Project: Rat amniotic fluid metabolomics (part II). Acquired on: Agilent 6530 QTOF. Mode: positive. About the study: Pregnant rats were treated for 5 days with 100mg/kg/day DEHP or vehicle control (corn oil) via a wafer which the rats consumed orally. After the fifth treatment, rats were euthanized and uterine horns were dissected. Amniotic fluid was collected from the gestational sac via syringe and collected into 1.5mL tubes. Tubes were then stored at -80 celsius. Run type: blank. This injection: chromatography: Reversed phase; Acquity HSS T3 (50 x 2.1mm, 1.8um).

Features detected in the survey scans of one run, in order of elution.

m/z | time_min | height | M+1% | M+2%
833.582 | 24.43 | 1.1e4 | 29 | -
842.526 | 24.43 | 5.8e3 | 55 | -
407.748 | 24.43 | 5.2e3 | 59 | -
811.580 | 24.45 | 1.5e4 | - | -
805.556 | 24.45 | 8.7e3 | - | -
812.035 | 24.45 | 6.0e3 | - | -
410.764 | 24.45 | 4.8e3 | 50 | -
836.548 | 24.45 | 4.8e3 | 84 | -
827.556 | 24.46 | 1.8e4 | 101 | -
143.959 | 24.46 | 1.2e4 | - | -
766.545 | 24.46 | 9.4e3 | 49 | -
814.554 | 24.46 | 5.4e3 | 85 | -
167.013 | 24.46 | 4.7e3 | 10 | -
99.970 | 24.46 | 4.4e3 | - | -
892.538 | 24.46 | 4.3e3 | 55 | 18
432.756 | 24.46 | 3.7e3 | 57 | -
84.960 | 24.47 | 2.2e4 | - | -
184.986 | 24.47 | 1.1e4 | 7 | 42
168.983 | 24.47 | 4.9e3 | - | -
145.955 | 24.47 | 4.8e3 | 12 | 17
140.995 | 24.47 | 3.7e3 | - | -
791.049 | 24.47 | 1.4e4 | 27 | 12
768.557 | 24.47 | 9.0e3 | 51 | -
824.544 | 24.47 | 4.6e3 | 102 | -
392.762 | 24.47 | 3.9e3 | 53 | -
815.556 | 24.48 | 2.3e4 | 108 | -
742.540 | 24.49 | 1.0e4 | - | -
792.584 | 24.49 | 9.5e3 | 64 | -
430.381 | 24.51 | 2.1e4 | - | -
431.387 | 24.51 | 1.6e4 | 26 | -
504.346 | 24.51 | 1.1e4 | 34 | 8
429.373 | 24.51 | 8.9e3 | - | -
337.168 | 24.51 | 5.5e3 | - | -
420.757 | 24.51 | 4.3e3 | 49 | -
790.563 | 24.52 | 2.3e4 | 53 | -
812.550 | 24.52 | 1.1e4 | 63 | -
868.538 | 24.52 | 6.2e3 | 59 | -
748.534 | 24.52 | 1.6e4 | 43 | 16
818.565 | 24.53 | 6.7e3 | - | -
820.585 | 24.54 | 1.3e4 | 56 | -
822.569 | 24.54 | 3.6e3 | - | -
753.586 | 24.55 | 1.1e4 | - | -
777.064 | 24.55 | 7.1e3 | 96 | -
754.582 | 24.62 | 5.1e3 | - | -
834.598 | 24.62 | 2.6e4 | 51 | 18
423.770 | 24.62 | 1.8e4 | 51 | -
402.764 | 24.62 | 1.2e4 | 49 | -
795.052 | 24.62 | 9.5e3 | - | -
385.280 | 24.62 | 6.6e3 | 41 | -
718.577 | 24.62 | 6.1e3 | 50 | 14
403.264 | 24.62 | 6.1e3 | - | -
746.519 | 24.62 | 6.0e3 | 61 | -
381.741 | 24.62 | 5.5e3 | 50 | -
816.571 | 24.63 | 1.2e4 | - | -
412.770 | 24.63 | 1.0e4 | - | -
718.573 | 24.63 | 6.0e3 | 51 | 14
810.057 | 24.63 | 6.0e3 | - | -
774.030 | 24.63 | 4.7e3 | - | -
818.569 | 24.64 | 1.9e4 | 62 | -
417.770 | 24.64 | 9.1e3 | 55 | -
828.558 | 24.64 | 4.6e3 | 59 | -
436.777 | 24.65 | 5.2e3 | - | -
783.052 | 24.66 | 1.1e4 | - | -
778.547 | 24.66 | 1.1e4 | 99 | -
700.528 | 24.67 | 1.3e4 | 43 | -
775.561 | 24.67 | 6.9e3 | - | -
722.508 | 24.67 | 4.2e3 | 52 | -
395.749 | 24.67 | 3.6e3 | - | -
773.046 | 24.67 | 8.0e3 | - | -
758.044 | 24.67 | 6.9e3 | 26 | -
399.756 | 24.67 | 6.9e3 | 46 | -
762.042 | 24.67 | 5.1e3 | 66 | -
780.554 | 24.68 | 1.1e4 | 68 | -
776.551 | 24.68 | 8.6e3 | 59 | -
798.056 | 24.68 | 7.0e3 | 101 | -
141.960 | 24.68 | 5.1e3 | - | -
826.541 | 24.68 | 4.4e3 | 62 | -
799.051 | 24.68 | 3.7e3 | - | -
337.165 | 24.68 | 3.6e3 | - | -
145.955 | 24.69 | 1.1e4 | 13 | -
792.053 | 24.69 | 9.0e3 | 45 | -
856.575 | 24.69 | 8.2e3 | - | -
184.986 | 24.70 | 2.7e4 | 9 | 41
167.013 | 24.70 | 1.3e4 | 8 | -
99.970 | 24.70 | 1.2e4 | - | -
129.979 | 24.70 | 4.9e3 | - | -
808.055 | 24.70 | 4.7e3 | - | -
492.346 | 24.70 | 4.4e3 | 28 | -
807.049 | 24.70 | 3.6e3 | - | -
168.983 | 24.71 | 1.2e4 | 17 | -
811.059 | 24.71 | 1.0e4 | 65 | -
140.995 | 24.71 | 9.1e3 | - | -
817.573 | 24.71 | 6.7e3 | - | -
817.062 | 24.71 | 6.7e3 | 50 | -
829.570 | 24.71 | 6.3e3 | 95 | -
116.986 | 24.71 | 6.2e3 | - | -
101.965 | 24.71 | 4.1e3 | - | -
142.991 | 24.71 | 3.9e3 | - | -
814.571 | 24.72 | 2.3e4 | 54 | -
415.771 | 24.72 | 1.3e4 | 49 | -
